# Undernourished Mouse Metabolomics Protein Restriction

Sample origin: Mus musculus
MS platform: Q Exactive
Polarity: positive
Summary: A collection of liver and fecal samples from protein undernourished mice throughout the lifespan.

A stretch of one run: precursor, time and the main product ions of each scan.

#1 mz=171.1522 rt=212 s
mz:72.0456 int:999, mz:171.1519 int:920, mz:89.0723 int:861, mz:148.9795 int:394, mz:83.0868 int:343, mz:130.9685 int:335, mz:89.9412 int:288, mz:55.0554 int:234, mz:107.9520 int:149, mz:111.0459 int:108, mz:71.9304 int:80, mz:125.9628 int:78, mz:153.0937 int:77, mz:111.0823 int:64

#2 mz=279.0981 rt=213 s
mz:279.0975 int:999, mz:149.0257 int:614, mz:219.0602 int:384, mz:201.0495 int:273, mz:57.0710 int:43, mz:173.0546 int:41, mz:149.0767 int:30, mz:124.0891 int:28, mz:72.0821 int:24, mz:70.0664 int:23, mz:261.1304 int:18, mz:93.0707 int:14, mz:80.0383 int:14

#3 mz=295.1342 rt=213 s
mz:120.0827 int:999, mz:136.0779 int:783, mz:166.0890 int:522, mz:136.0640 int:460, mz:84.0457 int:336, mz:162.0435 int:244, mz:91.0556 int:232, mz:295.1324 int:150, mz:119.0511 int:135, mz:134.0832 int:130, mz:186.0945 int:86, mz:278.1061 int:53, mz:232.0997 int:49, mz:86.0978 int:42

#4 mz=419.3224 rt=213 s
mz:71.0867 int:999, mz:149.0257 int:835, mz:57.0710 int:518, mz:85.1025 int:468, mz:127.1500 int:132, mz:72.0819 int:100, mz:129.1447 int:57, mz:86.0975 int:56, mz:286.1591 int:56, mz:159.0939 int:54, mz:239.8326 int:51, mz:298.9130 int:47, mz:215.1405 int:46, mz:210.8949 int:46

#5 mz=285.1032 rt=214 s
mz:285.1028 int:999, mz:214.1010 int:385, mz:186.1057 int:156, mz:260.1068 int:153, mz:159.0943 int:145, mz:156.0709 int:105, mz:171.0936 int:83, mz:99.0454 int:44, mz:149.8531 int:39, mz:161.1001 int:38, mz:185.0982 int:38, mz:114.1116 int:37, mz:279.8279 int:37, mz:163.8875 int:36

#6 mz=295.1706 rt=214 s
mz:136.0780 int:999, mz:120.0828 int:223, mz:91.0557 int:208, mz:119.0511 int:143, mz:166.0891 int:114, mz:84.0459 int:85, mz:295.1680 int:77, mz:86.0978 int:61, mz:162.0440 int:38, mz:103.0559 int:24, mz:121.0669 int:22

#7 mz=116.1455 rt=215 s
mz:116.1452 int:999, mz:74.0976 int:450, mz:70.0663 int:129, mz:72.0820 int:26, mz:98.0979 int:24, mz:57.0710 int:17, mz:71.0503 int:15, mz:53.0033 int:14, mz:74.9388 int:12, mz:77.1101 int:11, mz:60.0455 int:10, mz:96.9302 int:10, mz:56.0808 int:10

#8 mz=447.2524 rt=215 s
mz:72.0819 int:999, mz:201.1264 int:315, mz:86.0978 int:306, mz:229.1214 int:285, mz:219.1372 int:269, mz:60.0456 int:171, mz:132.1043 int:166, mz:102.0564 int:165, mz:55.0553 int:91, mz:84.0457 int:86, mz:173.1312 int:78, mz:316.1544 int:66, mz:126.0568 int:36, mz:330.1694 int:36

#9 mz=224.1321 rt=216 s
mz:224.1316 int:999, mz:93.0714 int:629, mz:165.0571 int:382, mz:121.0668 int:247, mz:91.0557 int:207, mz:79.0554 int:204, mz:58.0662 int:141, mz:60.0820 int:82, mz:119.0509 int:74, mz:95.0506 int:40, mz:200.9759 int:38, mz:155.9775 int:36, mz:105.0465 int:34, mz:103.0558 int:33

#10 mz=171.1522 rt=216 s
mz:171.1518 int:999, mz:89.0723 int:944, mz:72.0456 int:928, mz:148.9794 int:480, mz:83.0870 int:274, mz:55.0554 int:201, mz:89.9412 int:195, mz:130.9682 int:191, mz:107.9521 int:110, mz:111.0458 int:99, mz:153.0935 int:87, mz:111.0823 int:74, mz:125.0618 int:73, mz:109.0662 int:70

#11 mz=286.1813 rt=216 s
mz:116.0725 int:999, mz:86.0978 int:598, mz:70.0663 int:362, mz:143.1202 int:291, mz:171.1155 int:70, mz:245.1891 int:38

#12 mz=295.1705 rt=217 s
mz:136.0779 int:999, mz:91.0556 int:172, mz:119.0511 int:128, mz:295.1692 int:80, mz:86.0976 int:44, mz:121.0666 int:21, mz:249.1636 int:21, mz:132.1035 int:20

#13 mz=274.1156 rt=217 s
mz:105.0715 int:999, mz:91.0557 int:681, mz:257.0878 int:491, mz:133.0669 int:464, mz:197.0840 int:444, mz:151.0776 int:350, mz:119.0509 int:310, mz:179.0732 int:290, mz:274.1154 int:214, mz:137.0616 int:161, mz:67.0554 int:156, mz:161.0622 int:136, mz:93.0713 int:135, mz:109.0665 int:110

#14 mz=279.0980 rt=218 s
mz:279.0976 int:999, mz:149.0257 int:689, mz:219.0605 int:389, mz:201.0495 int:320, mz:173.0538 int:53, mz:149.0771 int:30, mz:57.0710 int:26, mz:205.0882 int:25, mz:95.0506 int:24, mz:124.0892 int:22, mz:81.0712 int:22, mz:86.0978 int:18, mz:123.0042 int:18, mz:147.1178 int:18

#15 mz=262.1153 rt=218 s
mz:109.1029 int:999, mz:184.1361 int:520, mz:67.0554 int:310, mz:262.1147 int:302, mz:126.0240 int:211, mz:81.0712 int:210, mz:123.1187 int:183, mz:206.0514 int:123, mz:226.1472 int:122, mz:69.0709 int:102, mz:88.0407 int:98, mz:70.0298 int:90, mz:182.1568 int:85, mz:166.1257 int:81

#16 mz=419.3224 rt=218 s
mz:71.0867 int:999, mz:149.0257 int:725, mz:57.0710 int:514, mz:85.1026 int:441, mz:127.1502 int:93, mz:86.0979 int:86, mz:72.0818 int:74, mz:147.9112 int:42, mz:142.9034 int:39, mz:64.8845 int:34

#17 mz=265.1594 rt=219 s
mz:72.0819 int:999, mz:120.0826 int:134, mz:166.0888 int:102, mz:55.0554 int:97, mz:265.1589 int:61, mz:106.0502 int:24

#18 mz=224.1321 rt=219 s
mz:224.1315 int:999, mz:93.0714 int:679, mz:165.0571 int:369, mz:121.0667 int:248, mz:79.0554 int:215, mz:91.0556 int:163, mz:58.0663 int:143, mz:60.0818 int:111, mz:119.0512 int:108, mz:95.0504 int:53, mz:103.0561 int:36, mz:105.0466 int:31, mz:155.9769 int:27, mz:53.0397 int:23

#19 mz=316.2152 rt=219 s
mz:102.0929 int:999, mz:316.2162 int:524, mz:72.0819 int:286, mz:123.1188 int:215, mz:81.0712 int:153, mz:171.1516 int:95, mz:84.0820 int:95, mz:199.1470 int:75, mz:86.0977 int:72, mz:115.0409 int:64, mz:62.0611 int:55, mz:116.0722 int:38, mz:128.1087 int:37, mz:95.0871 int:27

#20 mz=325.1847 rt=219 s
mz:262.1144 int:999, mz:109.1029 int:856, mz:67.0554 int:145, mz:126.0240 int:129, mz:81.0711 int:99, mz:300.1508 int:97, mz:180.1345 int:93, mz:178.0559 int:88, mz:143.1457 int:84, mz:64.0922 int:72

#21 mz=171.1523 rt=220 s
mz:171.1517 int:999, mz:72.0456 int:916, mz:89.0724 int:818, mz:148.9794 int:475, mz:89.9413 int:330, mz:83.0867 int:298, mz:130.9684 int:273, mz:55.0554 int:237, mz:111.0458 int:201, mz:107.9521 int:120, mz:153.0567 int:77, mz:71.9305 int:68, mz:93.0714 int:59, mz:125.0618 int:58

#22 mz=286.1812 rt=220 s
mz:116.0724 int:999, mz:86.0978 int:500, mz:70.0663 int:381, mz:143.1201 int:280, mz:171.1152 int:87, mz:167.1807 int:27

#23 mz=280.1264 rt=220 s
mz:109.1030 int:999, mz:262.1148 int:534, mz:67.0554 int:252, mz:126.0239 int:243, mz:149.0254 int:222, mz:206.0513 int:206, mz:69.0710 int:123, mz:81.0713 int:108, mz:150.0292 int:104, mz:147.0675 int:91, mz:220.0642 int:83, mz:178.0565 int:56, mz:219.0600 int:50, mz:69.0347 int:45

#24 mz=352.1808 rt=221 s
mz:133.0669 int:999, mz:161.0622 int:179, mz:263.1107 int:176, mz:86.0977 int:139, mz:269.1206 int:131, mz:187.0786 int:123, mz:107.0508 int:113, mz:281.1215 int:100, mz:149.0621 int:95, mz:105.0714 int:94, mz:251.1104 int:84, mz:143.1203 int:73, mz:145.0674 int:70, mz:159.0829 int:66

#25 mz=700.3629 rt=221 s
mz:230.1171 int:999, mz:70.0663 int:925, mz:86.0977 int:502, mz:259.0962 int:264, mz:84.0458 int:240, mz:102.0564 int:216, mz:372.1816 int:207, mz:231.1011 int:176, mz:471.2543 int:169, mz:72.0820 int:156, mz:241.0860 int:151, mz:213.0903 int:151, mz:133.0625 int:72, mz:195.0793 int:65

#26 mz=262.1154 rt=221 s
mz:109.1029 int:999, mz:262.1145 int:268, mz:67.0554 int:266, mz:126.0239 int:195, mz:206.0514 int:166, mz:69.0710 int:98, mz:81.0712 int:87, mz:178.0556 int:53, mz:70.0298 int:52, mz:137.0984 int:35, mz:95.0868 int:34, mz:55.0554 int:26, mz:108.0130 int:26

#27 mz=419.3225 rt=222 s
mz:71.0866 int:999, mz:149.0257 int:780, mz:85.1025 int:514, mz:57.0710 int:428, mz:339.2320 int:197, mz:84.0821 int:142, mz:276.1996 int:128, mz:86.0976 int:95, mz:72.0820 int:64, mz:127.1500 int:62, mz:319.1725 int:48, mz:321.2213 int:47, mz:130.0892 int:42, mz:368.3160 int:41

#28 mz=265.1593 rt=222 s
mz:72.0819 int:999, mz:120.0827 int:124, mz:55.0553 int:105, mz:166.0889 int:102, mz:265.1590 int:55

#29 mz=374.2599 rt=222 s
mz:374.2592 int:999, mz:303.2002 int:705, mz:203.0846 int:397, mz:285.1888 int:369, mz:157.0783 int:311, mz:267.1773 int:215, mz:143.0874 int:178, mz:130.0675 int:142, mz:321.2097 int:131, mz:339.2205 int:119, mz:209.1356 int:107, mz:105.0712 int:103, mz:291.2009 int:102, mz:86.0976 int:98

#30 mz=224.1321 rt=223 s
mz:224.1315 int:999, mz:93.0714 int:689, mz:165.0572 int:354, mz:79.0554 int:192, mz:121.0667 int:187, mz:91.0556 int:147, mz:58.0662 int:136, mz:60.0819 int:80, mz:119.0513 int:69, mz:95.0505 int:45, mz:105.0466 int:41, mz:113.9655 int:39, mz:159.9716 int:35, mz:155.9773 int:34

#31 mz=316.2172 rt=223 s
mz:102.0929 int:999, mz:316.2164 int:675, mz:123.1186 int:211, mz:81.0710 int:142, mz:86.0977 int:100, mz:84.0821 int:92, mz:62.0611 int:82, mz:115.0407 int:62, mz:95.0873 int:47, mz:70.0664 int:35, mz:69.0712 int:34, mz:264.9412 int:30, mz:153.9649 int:27, mz:88.9188 int:26

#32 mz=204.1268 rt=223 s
mz:109.0665 int:999, mz:169.0884 int:562, mz:123.0825 int:307, mz:81.0711 int:256, mz:187.0993 int:79, mz:111.0457 int:77, mz:141.0932 int:68, mz:127.0775 int:53, mz:151.0781 int:46, mz:99.0819 int:35, mz:79.0556 int:28, mz:59.0714 int:22

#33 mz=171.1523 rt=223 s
mz:171.1518 int:999, mz:72.0455 int:960, mz:89.0723 int:887, mz:148.9793 int:439, mz:83.0867 int:315, mz:130.9685 int:259, mz:89.9412 int:232, mz:55.0552 int:181, mz:111.0459 int:147, mz:107.9522 int:116, mz:153.0567 int:82, mz:125.0983 int:67, mz:71.9303 int:63, mz:79.0551 int:56

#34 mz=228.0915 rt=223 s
mz:89.0433 int:999, mz:228.0910 int:350, mz:61.0118 int:209, mz:163.9429 int:53, mz:128.9525 int:49, mz:55.9356 int:39, mz:186.9590 int:34, mz:181.9537 int:28, mz:119.9773 int:22

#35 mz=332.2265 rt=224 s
mz:173.1311 int:999, mz:201.1265 int:423, mz:72.0819 int:407, mz:74.0612 int:309, mz:101.0725 int:301, mz:86.0978 int:263, mz:128.1087 int:185, mz:203.1311 int:154, mz:259.1944 int:147, mz:139.1138 int:117, mz:187.1463 int:113, mz:56.0506 int:84, mz:215.1423 int:75, mz:84.0457 int:69

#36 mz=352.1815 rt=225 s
mz:133.0668 int:999, mz:263.1109 int:215, mz:161.0624 int:198, mz:281.1218 int:189, mz:269.1211 int:188, mz:251.1106 int:178, mz:274.0964 int:137, mz:107.0509 int:137, mz:187.0785 int:127, mz:149.0616 int:110, mz:105.0716 int:97, mz:175.0789 int:83, mz:159.0819 int:70, mz:145.0685 int:66

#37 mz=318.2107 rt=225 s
mz:159.1153 int:999, mz:72.0819 int:635, mz:187.1105 int:441, mz:60.0455 int:263, mz:86.0977 int:260, mz:114.0932 int:220, mz:173.1308 int:181, mz:87.0567 int:146, mz:132.1041 int:66, mz:55.0553 int:58, mz:201.1266 int:49, mz:86.0250 int:39, mz:132.0310 int:30, mz:91.0555 int:28

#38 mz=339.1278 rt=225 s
mz:85.0410 int:999, mz:239.1426 int:120, mz:321.1155 int:107, mz:173.1201 int:78, mz:109.1028 int:69, mz:67.0554 int:40, mz:155.1096 int:37, mz:196.1365 int:29, mz:79.0554 int:25, mz:123.0818 int:20

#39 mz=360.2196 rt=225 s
mz:86.0977 int:999, mz:72.0819 int:902, mz:183.1151 int:446, mz:132.1039 int:415, mz:70.0663 int:410, mz:201.1265 int:379, mz:84.0456 int:368, mz:102.0565 int:229, mz:215.1430 int:216, mz:118.0877 int:211, mz:229.1219 int:170, mz:245.1326 int:154, mz:217.1360 int:140, mz:197.1318 int:137

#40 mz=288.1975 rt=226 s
mz:129.1042 int:999, mz:72.0819 int:895, mz:86.0977 int:442, mz:157.0996 int:366, mz:143.1201 int:183, mz:132.1041 int:170, mz:171.1154 int:63, mz:55.0553 int:61, mz:118.0875 int:32, mz:69.0712 int:20

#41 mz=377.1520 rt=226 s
mz:377.1508 int:999, mz:243.0914 int:668, mz:172.0895 int:261, mz:216.0800 int:187, mz:69.0346 int:173, mz:57.0345 int:100, mz:198.0694 int:68, mz:61.0294 int:64, mz:86.0978 int:56, mz:200.0855 int:53, mz:99.0454 int:46, mz:71.0503 int:42, mz:73.0295 int:39, mz:200.1419 int:38

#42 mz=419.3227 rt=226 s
mz:71.0867 int:999, mz:149.0258 int:971, mz:85.1025 int:619, mz:57.0710 int:495, mz:84.0820 int:103, mz:127.1500 int:83, mz:400.3566 int:66, mz:339.2332 int:62, mz:72.0816 int:60, mz:276.1997 int:59, mz:86.0979 int:51, mz:65.0213 int:45, mz:136.0779 int:44, mz:137.8641 int:44

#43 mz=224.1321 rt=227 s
mz:224.1314 int:999, mz:93.0713 int:646, mz:165.0573 int:430, mz:79.0555 int:270, mz:121.0667 int:230, mz:91.0556 int:179, mz:58.0662 int:135, mz:119.0511 int:81, mz:60.0819 int:66, mz:95.0507 int:38, mz:155.9767 int:35, mz:200.9757 int:33, mz:113.9656 int:32, mz:77.0396 int:28

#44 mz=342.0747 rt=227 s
mz:306.0518 int:999, mz:246.0479 int:799, mz:294.0509 int:708, mz:258.0483 int:395, mz:342.0721 int:329, mz:324.0629 int:251, mz:264.0587 int:225, mz:243.0788 int:218, mz:276.0590 int:179, mz:291.0285 int:162, mz:215.0418 int:158, mz:247.0557 int:155, mz:263.0462 int:132, mz:279.0276 int:123

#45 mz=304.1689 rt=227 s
mz:72.0819 int:999, mz:188.0735 int:612, mz:205.1003 int:479, mz:146.0621 int:256, mz:304.1697 int:207, mz:55.0553 int:130, mz:159.0939 int:120, mz:144.0831 int:73, mz:132.0827 int:68, mz:287.1441 int:54, mz:118.0668 int:53, mz:127.0885 int:49, mz:170.0628 int:44, mz:130.0672 int:44

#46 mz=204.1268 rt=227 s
mz:109.0666 int:999, mz:169.0886 int:719, mz:81.0712 int:287, mz:123.0824 int:267, mz:111.0459 int:114, mz:141.0932 int:98, mz:187.0996 int:90, mz:127.0770 int:59, mz:79.0555 int:40, mz:99.0820 int:35, mz:151.0774 int:30, mz:95.0869 int:24, mz:136.9182 int:20

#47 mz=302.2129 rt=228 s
mz:72.0819 int:999, mz:143.1202 int:714, mz:171.1154 int:449, mz:86.0977 int:239, mz:157.1360 int:99, mz:132.1040 int:77, mz:185.1315 int:63, mz:55.0553 int:49, mz:231.1728 int:22

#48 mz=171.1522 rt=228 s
mz:72.0455 int:999, mz:171.1518 int:979, mz:89.0723 int:938, mz:148.9795 int:469, mz:55.0554 int:236, mz:83.0868 int:223, mz:130.9684 int:207, mz:89.9412 int:201, mz:111.0458 int:93, mz:71.9305 int:88, mz:107.9520 int:82, mz:111.0822 int:68, mz:72.0819 int:67, mz:93.0714 int:59

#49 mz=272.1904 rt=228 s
mz:58.0663 int:999, mz:272.1896 int:913, mz:133.0339 int:266, mz:123.1186 int:240, mz:81.0713 int:206, mz:84.0819 int:84, mz:140.1454 int:71, mz:87.0278 int:63, mz:61.0118 int:52, mz:92.9671 int:44, mz:100.0777 int:40, mz:181.0899 int:39

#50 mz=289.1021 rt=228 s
mz:289.1015 int:999, mz:72.0819 int:284, mz:129.1042 int:266, mz:157.0998 int:121, mz:86.0977 int:80, mz:132.1037 int:51, mz:130.1082 int:50, mz:73.0852 int:34, mz:158.1032 int:26, mz:271.0905 int:26, mz:243.0961 int:23, mz:55.0553 int:18, mz:197.0741 int:18, mz:272.0742 int:16

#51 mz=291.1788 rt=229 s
mz:132.0862 int:999, mz:84.0821 int:858, mz:291.1774 int:302, mz:61.0118 int:134

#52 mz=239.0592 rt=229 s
mz:221.0478 int:999, mz:239.0584 int:610, mz:149.0620 int:235, mz:83.0140 int:108, mz:121.0665 int:58, mz:91.0556 int:51, mz:119.0508 int:51, mz:165.0564 int:47, mz:89.0607 int:43, mz:95.0503 int:34, mz:93.0716 int:28, mz:193.0540 int:28, mz:191.1609 int:26, mz:179.1096 int:25

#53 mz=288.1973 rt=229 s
mz:72.0819 int:999, mz:129.1042 int:861, mz:157.0998 int:363, mz:86.0978 int:296, mz:132.1041 int:232, mz:189.1267 int:67, mz:55.0554 int:60, mz:143.1196 int:56, mz:165.0917 int:38

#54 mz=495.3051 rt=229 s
mz:495.3038 int:999, mz:112.1138 int:266, mz:84.0820 int:251, mz:225.0943 int:216, mz:100.0771 int:214, mz:155.1201 int:144, mz:213.0950 int:96, mz:253.0901 int:89, mz:113.0725 int:62, mz:98.0977 int:61, mz:271.1003 int:57, mz:421.2182 int:56, mz:466.2755 int:54, mz:110.0978 int:50

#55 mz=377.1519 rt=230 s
mz:377.1506 int:999, mz:243.0913 int:696, mz:172.0893 int:281, mz:216.0791 int:142, mz:69.0345 int:141, mz:57.0346 int:132, mz:198.0699 int:61, mz:86.0973 int:59, mz:70.0661 int:57, mz:56.0505 int:57, mz:61.0295 int:52, mz:99.0453 int:52, mz:81.0348 int:40, mz:104.0544 int:40

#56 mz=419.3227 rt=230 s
mz:71.0866 int:999, mz:149.0258 int:853, mz:57.0710 int:563, mz:85.1025 int:546, mz:72.0819 int:167, mz:127.1502 int:120, mz:76.0228 int:102, mz:148.0413 int:91, mz:126.0242 int:80, mz:86.0978 int:75, mz:146.0292 int:70, mz:383.1302 int:56, mz:118.0343 int:54, mz:259.9496 int:54

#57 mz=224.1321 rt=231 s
mz:224.1316 int:999, mz:93.0714 int:695, mz:165.0572 int:388, mz:121.0667 int:229, mz:79.0555 int:218, mz:91.0556 int:186, mz:58.0663 int:156, mz:164.0733 int:118, mz:119.0508 int:75, mz:60.0818 int:73, mz:155.9772 int:64, mz:95.0505 int:54, mz:113.9656 int:49, mz:200.9751 int:43

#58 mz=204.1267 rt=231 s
mz:109.0665 int:999, mz:169.0885 int:719, mz:81.0711 int:263, mz:123.0823 int:224, mz:187.0998 int:100, mz:141.0930 int:89, mz:111.0457 int:71, mz:99.0819 int:45, mz:127.0775 int:40, mz:79.0553 int:38, mz:197.1609 int:25, mz:83.0505 int:25, mz:95.0868 int:24

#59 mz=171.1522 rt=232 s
mz:171.1517 int:999, mz:72.0455 int:891, mz:89.0723 int:823, mz:148.9794 int:323, mz:89.9413 int:245, mz:55.0553 int:219, mz:83.0868 int:219, mz:130.9684 int:199, mz:107.9522 int:104, mz:71.9305 int:74, mz:111.0821 int:67, mz:111.0458 int:64, mz:153.0942 int:46, mz:69.0710 int:44

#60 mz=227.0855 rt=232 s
mz:199.0897 int:999, mz:227.0847 int:812, mz:181.0782 int:309, mz:123.0822 int:76, mz:154.0670 int:53, mz:181.0526 int:38, mz:121.1028 int:35, mz:91.0555 int:35, mz:139.0776 int:33, mz:169.0884 int:31, mz:149.0985 int:26, mz:107.0874 int:23, mz:93.0711 int:23, mz:79.0551 int:22

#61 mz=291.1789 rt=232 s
mz:132.0862 int:999, mz:84.0821 int:832, mz:291.1773 int:349, mz:61.0118 int:111, mz:123.1193 int:53, mz:123.0818 int:53, mz:81.0711 int:51, mz:259.2294 int:50, mz:175.1130 int:45, mz:227.2628 int:45, mz:190.0935 int:42, mz:95.9458 int:39, mz:53.0752 int:37, mz:52.0393 int:32

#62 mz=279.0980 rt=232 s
mz:279.0973 int:999, mz:149.0256 int:567, mz:219.0603 int:417, mz:201.0494 int:275, mz:124.0891 int:86, mz:173.0543 int:71, mz:204.0468 int:58, mz:92.0508 int:49, mz:58.0662 int:41, mz:108.0460 int:39, mz:156.0142 int:38, mz:133.0668 int:33, mz:219.0396 int:29, mz:123.1189 int:26

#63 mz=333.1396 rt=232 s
mz:149.0620 int:999, mz:297.1167 int:959, mz:123.0460 int:787, mz:145.0668 int:486, mz:279.1062 int:381, mz:187.0784 int:289, mz:72.0819 int:267, mz:161.0622 int:239, mz:205.0892 int:195, mz:203.1309 int:144, mz:201.1260 int:131, mz:255.1051 int:127, mz:81.0711 int:106, mz:74.0613 int:99

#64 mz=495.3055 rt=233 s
mz:495.3040 int:999, mz:84.0820 int:470, mz:112.1137 int:276, mz:225.0946 int:256, mz:100.0772 int:247, mz:155.1204 int:207, mz:72.0819 int:185, mz:86.0976 int:151, mz:136.0777 int:115, mz:466.2789 int:109, mz:271.0990 int:95, mz:99.0934 int:79, mz:126.0605 int:72, mz:331.1224 int:69

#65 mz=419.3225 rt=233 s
mz:71.0877 int:999, mz:149.0280 int:970, mz:85.1036 int:609, mz:57.0718 int:549, mz:76.0239 int:137, mz:126.0253 int:124, mz:86.0993 int:103, mz:148.0439 int:77, mz:118.0353 int:76, mz:127.1517 int:70, mz:146.0316 int:64, mz:182.9013 int:63, mz:147.0340 int:59, mz:70.0672 int:56

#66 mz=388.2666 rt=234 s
mz:89.0625 int:999, mz:133.0901 int:437, mz:371.2385 int:425, mz:177.1179 int:160, mz:87.0469 int:64, mz:221.1457 int:63, mz:112.0201 int:58, mz:346.0937 int:56, mz:84.0833 int:55, mz:85.0906 int:50, mz:217.9406 int:46, mz:86.0993 int:45, mz:72.0507 int:41

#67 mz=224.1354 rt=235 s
mz:224.1348 int:999, mz:93.0727 int:680, mz:165.0597 int:337, mz:121.0685 int:210, mz:79.0566 int:204, mz:91.0570 int:166, mz:58.0671 int:140, mz:60.0828 int:71, mz:119.0531 int:70, mz:105.0477 int:50, mz:113.9670 int:38, mz:95.0523 int:34, mz:200.9788 int:33, mz:141.9626 int:30

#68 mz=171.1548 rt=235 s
mz:171.1543 int:999, mz:72.0465 int:972, mz:89.0736 int:882, mz:148.9816 int:341, mz:83.0879 int:296, mz:55.0562 int:225, mz:130.9702 int:171, mz:89.9428 int:166, mz:107.9535 int:109, mz:111.0834 int:59, mz:125.0996 int:59, mz:93.0727 int:53, mz:125.9650 int:50, mz:153.0957 int:44

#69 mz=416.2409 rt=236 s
mz:416.2404 int:999, mz:216.1298 int:909, mz:123.1207 int:512, mz:81.0724 int:422, mz:99.0472 int:394, mz:159.0701 int:380, mz:202.1135 int:364, mz:115.0426 int:274, mz:84.0835 int:255, mz:102.0945 int:236, mz:72.0830 int:214, mz:145.0541 int:176, mz:86.0991 int:75, mz:95.0883 int:65

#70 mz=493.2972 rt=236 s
mz:493.2953 int:999, mz:265.0938 int:369, mz:120.0605 int:263, mz:155.1228 int:260, mz:119.0528 int:234, mz:84.0833 int:140, mz:91.0569 int:136, mz:251.0778 int:136, mz:98.0993 int:127, mz:100.0787 int:124, mz:70.0672 int:100, mz:113.0743 int:90, mz:112.1157 int:81, mz:229.2101 int:77

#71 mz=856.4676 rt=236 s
mz:70.0673 int:999, mz:155.0861 int:532, mz:284.1326 int:402, mz:643.3499 int:333, mz:86.0990 int:294, mz:127.0904 int:259, mz:72.0829 int:240, mz:397.2194 int:111, mz:84.0468 int:96, mz:186.1293 int:80, mz:102.0579 int:76, mz:496.2917 int:76, mz:369.2231 int:74, mz:141.1060 int:68

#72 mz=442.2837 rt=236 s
mz:206.1237 int:999, mz:442.2831 int:994, mz:107.0524 int:765, mz:72.0830 int:729, mz:205.1400 int:215, mz:149.0641 int:111, mz:425.2559 int:71, mz:277.1984 int:68, mz:112.1156 int:57, mz:84.0833 int:55, mz:100.0786 int:51, mz:220.1400 int:41, mz:58.0670 int:36, mz:276.2147 int:35

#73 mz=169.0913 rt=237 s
mz:109.0681 int:999, mz:111.0474 int:747, mz:123.0841 int:705, mz:81.0723 int:498, mz:127.0792 int:426, mz:169.0910 int:388, mz:69.0356 int:265, mz:151.0800 int:129, mz:99.0836 int:108, mz:79.0566 int:106, mz:85.0673 int:84, mz:95.0888 int:57, mz:67.0565 int:46, mz:109.1047 int:45

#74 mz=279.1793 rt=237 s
mz:120.0845 int:999, mz:149.0279 int:391, mz:219.0637 int:222, mz:201.0524 int:193, mz:86.0990 int:121, mz:124.0911 int:74, mz:279.1781 int:64, mz:204.0496 int:62, mz:92.0521 int:46, mz:103.0574 int:45, mz:132.1059 int:42, mz:108.0472 int:37, mz:233.1719 int:35, mz:156.0166 int:32

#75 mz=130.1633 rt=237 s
mz:130.1630 int:999, mz:88.1147 int:468, mz:74.0259 int:170, mz:87.0066 int:165, mz:74.0987 int:111, mz:57.0718 int:61, mz:84.0834 int:52, mz:89.9426 int:51, mz:113.9672 int:37, mz:71.9315 int:37, mz:107.9537 int:34, mz:84.0470 int:33, mz:78.0010 int:30, mz:85.0672 int:23

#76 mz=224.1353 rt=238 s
mz:224.1347 int:999, mz:93.0727 int:704, mz:165.0596 int:375, mz:121.0685 int:261, mz:79.0566 int:237, mz:91.0570 int:203, mz:58.0671 int:131, mz:119.0528 int:90, mz:60.0827 int:84, mz:95.0519 int:46, mz:105.0478 int:40, mz:141.9630 int:31, mz:159.9725 int:30, mz:155.9795 int:30

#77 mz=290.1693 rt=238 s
mz:169.0910 int:999, mz:101.0628 int:385, mz:109.0682 int:383, mz:127.0792 int:318, mz:227.1350 int:307, mz:273.1417 int:285, mz:111.0472 int:223, mz:185.1228 int:213, mz:290.1681 int:203, mz:121.1047 int:200, mz:139.1162 int:200, mz:123.0840 int:174, mz:81.0723 int:170, mz:167.1116 int:155

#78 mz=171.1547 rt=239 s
mz:171.1544 int:999, mz:72.0466 int:933, mz:89.0737 int:841, mz:148.9816 int:340, mz:83.0880 int:262, mz:55.0562 int:217, mz:130.9705 int:156, mz:89.9425 int:148, mz:111.0837 int:122, mz:71.9313 int:83, mz:111.0471 int:78, mz:107.9538 int:75, mz:153.0965 int:59, mz:95.0886 int:48

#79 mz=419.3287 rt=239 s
mz:71.0877 int:999, mz:149.0280 int:848, mz:85.1036 int:533, mz:57.0718 int:503, mz:86.0990 int:109, mz:127.1520 int:99, mz:141.1066 int:95, mz:72.0829 int:63, mz:91.0567 int:62, mz:396.2735 int:55, mz:70.0671 int:55, mz:162.1231 int:52, mz:167.0394 int:52, mz:121.0322 int:49

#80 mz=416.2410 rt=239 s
mz:202.1135 int:999, mz:416.2401 int:850, mz:145.0541 int:458, mz:123.1207 int:350, mz:81.0722 int:273, mz:102.0946 int:179, mz:84.0834 int:174, mz:99.0470 int:147, mz:86.0989 int:120, mz:115.0425 int:112, mz:241.1657 int:105, mz:199.1189 int:57, mz:228.1297 int:56, mz:301.1893 int:56

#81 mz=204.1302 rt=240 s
mz:136.0659 int:999, mz:109.0682 int:735, mz:169.0911 int:473, mz:123.0844 int:332, mz:204.1301 int:288, mz:81.0723 int:272, mz:148.0661 int:212, mz:69.0720 int:208, mz:187.1018 int:127, mz:141.0952 int:89, mz:95.0883 int:78, mz:151.0802 int:77, mz:84.0469 int:73, mz:111.0473 int:67

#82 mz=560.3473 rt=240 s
mz:86.0990 int:999, mz:72.0829 int:338, mz:213.1654 int:204, mz:132.1059 int:198, mz:185.1706 int:148, mz:342.2125 int:131, mz:348.1867 int:108, mz:330.1755 int:95, mz:102.0581 int:87, mz:70.0672 int:74, mz:84.0470 int:58, mz:307.0881 int:55, mz:60.0464 int:54, mz:231.1375 int:40

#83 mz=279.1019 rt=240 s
mz:86.0990 int:999, mz:279.1012 int:204, mz:149.0279 int:124, mz:69.0720 int:98, mz:219.0634 int:67, mz:120.0844 int:60, mz:166.0914 int:54, mz:201.0524 int:53, mz:124.0903 int:21

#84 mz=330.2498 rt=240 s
mz:72.0829 int:999, mz:171.1543 int:341, mz:199.1503 int:253, mz:86.0990 int:63, mz:55.0561 int:56, mz:231.1771 int:40, mz:70.0672 int:28

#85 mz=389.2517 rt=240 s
mz:86.0990 int:999, mz:173.1336 int:427, mz:189.1292 int:311, mz:201.1300 int:298, mz:164.0755 int:216, mz:182.0871 int:201, mz:136.0800 int:160, mz:60.0465 int:84, mz:87.0577 int:80, mz:83.0882 int:58, mz:309.1904 int:45, mz:126.0950 int:43, mz:291.1783 int:43, mz:55.0560 int:42

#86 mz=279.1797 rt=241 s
mz:86.0990 int:999, mz:149.0278 int:195, mz:219.0633 int:108, mz:69.0721 int:105, mz:201.0524 int:74, mz:120.0844 int:65, mz:166.0913 int:54, mz:279.1794 int:51, mz:204.0501 int:35, mz:124.0905 int:21

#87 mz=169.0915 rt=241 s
mz:109.0682 int:999, mz:123.0843 int:644, mz:111.0474 int:630, mz:81.0723 int:519, mz:127.0793 int:313, mz:169.0916 int:257, mz:69.0356 int:153, mz:151.0802 int:139, mz:79.0565 int:122, mz:99.0833 int:109, mz:95.0884 int:99, mz:123.1205 int:92, mz:85.0674 int:70, mz:111.0838 int:61

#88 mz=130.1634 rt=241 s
mz:130.1631 int:999, mz:88.1148 int:445, mz:74.0259 int:153, mz:87.0066 int:129, mz:74.0987 int:116, mz:57.0719 int:80, mz:84.0832 int:60, mz:89.9426 int:45, mz:71.9316 int:37, mz:78.0010 int:32, mz:107.9539 int:31, mz:85.0673 int:31, mz:86.0991 int:30, mz:113.9675 int:29

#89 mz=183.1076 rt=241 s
mz:113.9671 int:999, mz:123.0842 int:940, mz:95.0883 int:421, mz:56.9442 int:264, mz:72.9393 int:223, mz:97.9718 int:222, mz:131.9781 int:218, mz:159.9742 int:188, mz:137.1003 int:160, mz:141.9626 int:152, mz:67.0563 int:111, mz:119.0894 int:105, mz:165.0964 int:105, mz:109.1044 int:81

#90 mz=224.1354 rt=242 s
mz:224.1348 int:999, mz:93.0727 int:669, mz:165.0597 int:420, mz:79.0567 int:251, mz:121.0685 int:245, mz:91.0569 int:168, mz:58.0670 int:147, mz:60.0828 int:84, mz:119.0526 int:70, mz:95.0520 int:54, mz:200.9790 int:28, mz:155.9790 int:28, mz:103.0576 int:27, mz:159.9743 int:26

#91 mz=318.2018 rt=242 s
mz:86.0990 int:999, mz:205.1036 int:389, mz:188.0763 int:365, mz:146.0646 int:165, mz:69.0720 int:108, mz:91.0569 int:49, mz:141.1069 int:23, mz:118.0690 int:23, mz:159.0961 int:20
